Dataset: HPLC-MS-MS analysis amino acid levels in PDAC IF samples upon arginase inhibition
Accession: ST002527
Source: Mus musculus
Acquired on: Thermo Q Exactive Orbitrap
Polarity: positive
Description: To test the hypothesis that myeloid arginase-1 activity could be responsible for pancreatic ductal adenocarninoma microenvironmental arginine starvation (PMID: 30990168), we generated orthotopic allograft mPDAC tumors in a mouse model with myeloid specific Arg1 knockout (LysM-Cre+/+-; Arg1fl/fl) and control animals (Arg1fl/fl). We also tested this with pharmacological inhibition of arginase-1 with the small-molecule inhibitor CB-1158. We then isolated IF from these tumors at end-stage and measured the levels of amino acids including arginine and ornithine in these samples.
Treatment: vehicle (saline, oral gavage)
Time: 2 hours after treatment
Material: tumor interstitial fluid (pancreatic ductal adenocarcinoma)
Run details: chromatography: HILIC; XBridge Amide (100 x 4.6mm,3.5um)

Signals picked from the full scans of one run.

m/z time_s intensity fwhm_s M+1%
268.2034 321 2.7e5 7 -
285.2900 321 2.3e5 7 -
414.3567 321 2.1e5 6 -
379.2480 321 1.7e5 7 -
327.2007 321 1.6e5 7 -
446.3252 321 1.6e5 7 -
431.1773 321 1.3e5 11 -
241.1908 321 1.1e5 7 -
218.1901 321 1.1e5 4 -
191.0078 321 7.7e4 10 -
252.2295 321 6.6e4 6 -
124.9997 321 6.0e4 6 -
182.0811 321 5.0e4 17 -
447.1510 322 8.9e5 11 17
483.2223 322 7.9e5 11 18
497.2350 322 6.9e5 7 16
212.1490 322 3.5e5 9 -
305.1567 322 2.9e5 7 -
349.1826 322 2.9e5 6 -
287.2687 322 2.8e5 7 -
393.2088 322 1.5e5 6 -
437.2351 322 1.0e5 7 -
185.1645 322 9.1e4 6 -
230.1150 324 9.5e5 10 13
233.0782 324 9.4e5 7 10
374.3260 324 5.0e5 7 22
422.3255 324 3.8e5 9 31
217.1044 324 3.6e5 9 -
261.1307 324 2.8e5 7 -
423.2741 324 2.3e5 7 33
467.2484 324 2.3e5 17 -
69.0447 324 2.0e5 10 -
401.2607 324 1.9e5 7 -
188.0664 324 1.3e5 11 -
288.2531 324 1.2e5 7 -
455.7519 324 6.7e4 6 -
489.3138 325 2.4e5 8 43
212.9382 325 2.4e5 8 -
164.0817 325 2.2e5 8 -
467.2998 325 2.0e5 8 46
196.9643 325 1.5e5 8 -
228.1728 325 1.5e5 8 -
445.2855 325 1.4e5 9 -
440.3091 325 1.1e5 7 -
316.2837 325 1.1e5 10 -
143.0813 325 6.0e4 37 -
477.7648 325 5.5e4 7 -
133.0859 325 5.4e4 7 -
79.0413 325 4.3e4 6 -
457.4190 325 3.6e4 7 -
338.3412 325 3.5e4 36 -
151.0963 326 8.0e5 10 5
253.1326 326 4.4e5 7 -
386.3259 326 1.5e5 7 -
209.1646 326 1.4e5 8 -
176.0916 326 5.1e4 26 -
186.2214 326 4.8e4 7 -
236.9150 326 4.6e4 33 -
71.3058 326 4.3e4 6 -
224.0878 326 3.8e4 11 -
173.0782 328 6.6e5 9 4
185.1282 328 3.7e5 10 -
168.1228 328 3.5e5 10 -
208.1541 328 2.4e5 9 -
209.2011 328 9.4e4 9 -
80.0494 328 9.0e4 108 -
123.0054 328 8.8e4 9 -
134.0711 328 4.5e4 141 -
213.9341 328 3.4e4 19 -
396.3100 329 7.2e5 10 30
206.1385 329 1.6e5 11 -
223.0840 329 1.3e5 9 -
394.2945 331 6.0e5 10 27
112.8956 331 5.6e5 17 -
192.9662 331 3.0e5 13 -
272.1853 331 2.2e5 10 -
234.9169 331 1.6e5 49 -
243.1813 331 1.5e5 10 -
318.2995 331 1.1e5 17 -
473.2639 331 9.1e4 17 -
423.2881 331 7.7e4 11 -
245.1147 331 6.5e4 23 -
207.1102 331 6.2e4 7 -
202.2162 331 5.3e4 7 -
442.3350 331 4.5e4 15 -
412.2685 331 4.5e4 9 -
194.9642 331 3.8e4 10 -
176.9922 332 2.7e5 12 -
240.1492 332 2.7e5 10 17
96.9217 332 2.4e5 19 -
367.2713 332 1.9e5 9 -
114.8926 332 1.5e5 19 -
345.2741 332 1.3e5 12 -
299.3052 332 1.2e5 10 -
268.2632 332 9.1e4 12 -
351.2974 332 8.7e4 10 -
161.0183 332 7.6e4 12 -
494.3598 332 7.1e4 10 -
197.0894 332 5.1e4 9 -
410.2657 332 4.4e4 7 -
98.0712 332 3.7e4 55 -
226.1799 335 3.9e5 12 -
247.0090 335 3.6e4 7 -
302.2434 336 5.0e5 12 17
357.2854 336 4.1e5 12 18
282.1463 336 2.4e5 12 15
266.1724 336 2.2e5 10 10
118.0660 336 1.8e5 22 -
441.3312 336 1.5e5 16 -
111.0552 336 1.3e5 20 -
392.2784 336 1.2e5 10 -
202.9620 336 7.6e4 9 -
186.9879 336 6.2e4 10 -
212.9713 336 5.9e4 10 -
257.2587 336 5.9e4 10 -
334.2737 336 5.6e4 16 -
300.9458 336 4.7e4 23 -
304.1282 336 3.6e4 10 -
457.3128 336 3.3e4 10 -
155.0869 336 3.3e4 13 -
492.3432 336 3.2e4 6 -
266.1514 336 3.2e4 13 -
298.0964 338 4.9e5 9 12
381.2507 338 2.7e5 10 18
303.2386 338 9.5e4 9 -
365.2768 338 8.6e4 9 -
117.1134 338 8.2e4 17 -
286.2481 338 5.1e4 17 -
207.1238 338 4.4e4 52 -
325.1068 338 4.2e4 9 -
231.1812 338 3.4e4 12 -
100.0392 338 3.4e4 43 -
218.9430 339 3.4e5 47 -
240.2319 339 1.6e5 10 -
153.0899 339 9.3e4 17 -
331.2045 339 9.2e4 13 -
259.2379 339 3.6e4 6 -
125.0820 339 3.6e4 17 -
429.2952 339 3.4e4 15 -
217.1657 339 3.3e4 9 -
464.3361 341 7.4e5 9 26
226.1588 341 3.2e5 10 -
490.3288 341 7.7e4 10 -
220.9411 341 5.5e4 53 -
335.2115 341 5.2e4 13 -
358.2951 341 5.0e4 7 -
389.2574 341 5.0e4 7 -
488.3106 341 4.8e4 10 -
110.0712 341 4.6e4 91 -
472.3991 341 4.0e4 7 -
390.2622 341 3.5e4 6 -
368.2789 342 9.0e5 10 22
245.0993 342 4.8e4 25 -
81.0423 342 3.3e4 33 -
83.0625 344 2.2e5 19 -
221.1696 344 6.3e4 16 -
271.2742 345 2.7e5 7 13
184.0730 345 1.4e5 14 -
131.0814 345 1.2e5 22 -
304.2226 345 1.1e5 13 -
84.0573 345 1.1e5 57 -
356.2790 345 7.2e4 10 -
302.1755 345 6.4e4 7 -
230.1391 345 4.7e4 35 -
157.1698 345 4.7e4 10 -
284.1254 345 3.6e4 12 -
452.3130 347 1.2e5 9 -
423.2134 347 1.0e5 16 -
228.2319 347 6.8e4 145 -
462.3210 347 6.5e4 10 39
213.1153 347 5.5e4 7 -
466.3519 347 5.1e4 7 -
490.3521 347 4.9e4 7 -
228.1593 347 4.5e4 16 -
359.2895 347 4.4e4 9 -
468.3686 347 4.1e4 7 -
124.9997 347 4.0e4 12 -
93.0446 347 3.5e4 22 -
462.2973 348 3.8e5 9 27
444.3679 348 2.8e5 7 28
476.2542 348 1.5e5 9 -
366.2629 348 1.3e5 9 -
302.3048 348 1.2e5 10 -
255.2190 348 8.3e4 10 -
492.7709 348 7.3e4 10 -
348.2735 348 6.7e4 16 -
460.2784 348 6.5e4 7 -
470.7568 348 4.3e4 8 -
261.0732 348 4.0e4 20 -
440.3363 349 6.5e5 9 21
302.2143 349 4.5e5 8 14
442.3522 349 3.7e5 7 28
250.0933 349 2.9e5 11 -
124.0834 349 2.7e5 8 -
460.2932 349 2.4e5 8 36
288.1598 349 1.3e5 10 37
279.6465 349 1.2e5 10 -
495.9304 349 1.1e5 8 -
438.7805 349 7.9e4 6 -
286.2120 349 7.6e4 10 -
436.2808 349 7.0e4 9 -
124.3342 349 6.6e4 6 -
104.1069 349 5.8e4 17 -
144.1745 349 4.9e4 7 -
324.1676 349 3.5e4 8 -
342.2633 351 5.4e5 10 27
240.0275 351 5.6e4 13 -
297.1654 351 4.6e4 6 -
439.1934 351 3.3e4 11 -
424.2176 351 3.3e4 13 -
60.0809 351 3.1e4 9 -
416.3363 352 6.0e5 7 22
339.2403 352 5.8e5 7 -
240.2318 352 3.3e5 9 15
323.2662 352 2.6e5 7 17
468.3437 352 2.3e5 6 26
300.2893 352 2.0e5 9 -
335.2212 352 1.9e5 17 23
438.3198 352 1.3e5 9 -
373.3164 352 1.1e5 7 -
370.2579 352 8.6e4 19 -
317.2105 352 7.6e4 19 -
272.1967 352 5.9e4 9 -
410.2661 352 5.9e4 6 -
310.1521 352 4.9e4 7 -
412.2899 352 4.8e4 6 -
347.1460 352 4.3e4 7 -
300.1987 354 9.5e5 7 16
440.3129 354 3.6e5 6 18
388.2687 354 3.1e5 14 29
414.3207 354 3.0e5 6 23
340.2473 354 2.8e5 10 26
434.1802 354 2.0e5 7 28
315.2636 354 1.9e5 7 -
492.2491 354 1.8e5 6 -
476.2758 354 1.5e5 7 -
372.2738 354 1.1e5 9 -
319.1148 354 1.1e5 9 -
337.2367 354 9.7e4 7 -
477.2449 354 9.2e4 9 -
490.2906 354 8.5e4 6 -
298.1855 354 8.5e4 11 -
456.3156 354 6.7e4 7 -
326.2173 354 5.0e4 7 -
161.9925 354 4.9e4 9 -
337.1253 354 4.8e4 14 -
395.1668 354 4.8e4 14 -
482.2276 354 4.5e4 7 -
368.2638 354 4.5e4 7 -
317.1891 354 4.0e4 7 -
96.0555 354 3.8e4 42 -
83.0688 354 3.6e4 22 -
330.2632 354 3.5e4 7 -
319.0086 354 3.4e4 7 -
316.1960 354 3.3e4 7 -
473.2642 355 4.7e5 6 -
182.1901 355 3.2e5 7 17
328.2477 355 2.6e5 9 20
415.2106 355 2.1e5 6 -
382.2581 355 2.0e5 7 -
146.0187 355 1.8e5 30 -
412.3048 355 1.8e5 7 -
432.2373 355 1.7e5 6 -
183.1126 355 9.9e4 13 -
452.2767 355 9.2e4 7 -
455.1093 355 7.5e4 6 -
186.9951 355 6.7e4 29 -
354.9854 355 6.0e4 7 -
118.8299 355 4.5e4 7 -
290.2326 355 4.4e4 22 -
234.1851 355 4.4e4 7 -
212.1642 355 4.3e4 9 -
303.0350 355 4.1e4 7 -
266.9301 355 4.0e4 9 -
399.2845 355 3.7e4 16 -
346.2584 355 3.6e4 7 -
83.0629 357 8.8e4 36 -
276.1989 357 8.8e4 6 -
459.3514 357 7.9e4 9 -
370.2694 357 6.0e4 7 -
400.2907 357 5.2e4 6 -
281.0532 357 4.1e4 6 -
250.9563 357 3.7e4 7 -
289.2231 358 7.7e5 9 13
259.1763 358 3.2e5 9 -
388.3051 358 2.4e5 9 -
303.1200 358 2.2e5 9 16
266.1959 358 1.6e5 12 -
282.1908 358 1.4e5 9 -
338.2318 358 1.4e5 10 -
288.2276 358 1.3e5 9 -
231.1700 358 1.1e5 10 -
429.2953 358 1.1e5 10 -
127.0501 358 8.9e4 9 -
269.1260 358 6.5e4 10 -
259.1473 358 5.8e4 6 -
253.1519 358 5.4e4 7 -
410.2894 358 4.9e4 17 -
443.3216 358 4.5e4 6 -
239.0790 358 4.1e4 10 -
117.1134 360 4.0e5 19 -
153.0900 360 3.5e5 12 -
274.1833 360 3.0e5 7 -
386.2894 360 2.9e5 7 21
168.1130 360 1.2e5 9 -
155.0870 360 1.0e5 20 -
154.0860 360 8.5e4 12 -
231.2064 360 5.2e4 6 -
301.1865 360 4.9e4 17 -
192.2308 360 4.0e4 26 -
422.1948 360 3.9e4 6 -
372.3468 360 3.9e4 10 -
276.2166 360 3.4e4 13 -
197.0395 361 5.7e5 13 -
246.2061 361 5.6e5 13 12
172.9723 361 3.9e5 12 -
188.9461 361 3.8e5 12 -
384.2737 361 3.6e5 6 24
262.2011 361 2.8e5 19 -
174.1851 361 2.3e5 7 -
156.9983 361 1.0e5 10 -
480.2773 361 9.7e4 9 -
232.9932 361 9.5e4 10 -
217.0194 361 8.7e4 12 -
286.2485 361 7.9e4 15 -
181.0195 361 7.9e4 12 -
190.1799 361 6.0e4 6 -
274.2374 361 5.4e4 13 -
190.9443 361 5.1e4 9 -
260.2218 361 4.3e4 12 -
302.2432 361 3.7e4 9 -
122.0811 362 6.0e5 45 -
156.8451 362 3.3e5 12 -
415.2107 362 2.5e5 10 -
312.2164 362 2.2e5 9 -
285.2282 362 2.1e5 6 -
154.0497 362 1.6e5 10 -
273.2534 362 1.0e5 6 -
177.0657 362 7.6e4 9 -
113.0345 362 6.9e4 12 -
147.0762 362 6.3e4 13 -
302.2322 362 6.3e4 6 -
220.1694 362 6.1e4 7 -
366.2841 362 5.6e4 6 -
160.8411 362 4.8e4 9 -
492.2117 362 4.2e4 6 -
230.2111 362 3.9e4 7 -
166.0973 362 3.3e4 72 -
158.8430 364 3.5e5 12 -
358.2582 364 2.2e5 9 -
432.2370 364 1.8e5 10 -
142.8691 364 1.6e5 12 -
140.8711 364 1.5e5 12 -
360.2738 364 1.4e5 7 -
434.3120 364 1.2e5 6 -
318.2269 364 1.1e5 7 -
175.0476 364 7.5e4 9 -
191.0215 364 5.3e4 7 -
414.2142 364 3.9e4 6 -
161.0919 364 3.1e4 33 -
168.0653 365 4.3e5 13 8
278.9552 365 3.3e5 27 -
369.1071 365 3.1e5 9 -
294.9289 365 2.8e5 27 -
155.1541 365 2.7e5 7 -
214.1588 365 1.7e5 7 -
262.9818 365 9.7e4 26 -
336.2161 365 9.6e4 9 -
198.0103 365 8.6e4 24 -
241.9598 365 6.8e4 12 -
287.2326 365 6.7e4 7 -
243.9578 365 6.5e4 12 -
354.9408 365 5.8e4 13 -
376.9316 365 5.5e4 29 -
360.9578 365 5.4e4 26 -
296.9271 365 4.6e4 27 -
206.0273 365 4.6e4 23 -
498.2851 365 4.4e4 10 -
325.1179 365 3.6e4 6 -
287.1251 367 4.3e5 9 11
299.1385 367 3.0e5 13 20
353.1332 367 1.1e5 9 -
150.0549 367 8.7e4 13 -
367.1050 367 8.6e4 10 -
241.0928 367 4.1e4 9 -
387.2135 368 7.0e5 10 -
329.1490 368 2.2e5 13 -
228.1954 368 2.0e5 60 14
487.2346 368 9.6e4 10 50
389.2176 368 8.3e4 7 -
226.0475 368 8.1e4 14 -
245.0993 368 7.4e4 10 -
216.1592 368 7.1e4 11 -
300.2164 368 7.0e4 7 -
261.0733 368 5.2e4 10 -
402.2144 368 5.1e4 7 -
460.2729 368 4.8e4 6 -
323.0394 368 4.6e4 23 -
394.2883 368 3.8e4 34 -
158.9958 368 3.8e4 16 -
